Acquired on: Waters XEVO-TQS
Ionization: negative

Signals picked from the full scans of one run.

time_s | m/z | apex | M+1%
506 | 254.004 | 1.6e7 | -
506 | 247.985 | 1.6e7 | -
506 | 226.854 | 1.6e7 | -
506 | 157.312 | 1.5e7 | -
506 | 224.613 | 1.5e7 | -
506 | 224.805 | 1.5e7 | -
506 | 226.726 | 1.5e7 | -
506 | 257.846 | 1.5e7 | -
506 | 225.061 | 1.4e7 | -
506 | 253.364 | 1.4e7 | -
506 | 224.741 | 1.4e7 | -
506 | 226.790 | 1.4e7 | -
506 | 226.598 | 1.4e7 | -
506 | 253.940 | 1.4e7 | -
506 | 254.068 | 1.3e7 | -
506 | 226.470 | 1.2e7 | -
506 | 159.937 | 1.2e7 | -
506 | 160.065 | 1.2e7 | -
506 | 224.997 | 1.2e7 | -
506 | 224.357 | 1.2e7 | -
506 | 278.913 | 1.1e7 | -
506 | 258.102 | 1.1e7 | -
506 | 226.534 | 1.1e7 | -
506 | 278.849 | 1.1e7 | -
506 | 225.125 | 1.1e7 | -
506 | 347.745 | 1.1e7 | -
506 | 226.982 | 1.1e7 | -
506 | 257.334 | 1.0e7 | -
506 | 227.110 | 1.0e7 | -
506 | 278.721 | 9.9e6 | -
506 | 136.371 | 9.8e6 | -
506 | 278.785 | 9.8e6 | -
508 | 459.471 | 1.3e8 | -
508 | 459.343 | 1.3e8 | -
508 | 459.151 | 1.3e8 | -
508 | 459.279 | 1.3e8 | -
508 | 459.087 | 1.3e8 | -
508 | 459.215 | 1.3e8 | -
508 | 459.407 | 1.3e8 | -
508 | 459.023 | 1.3e8 | -
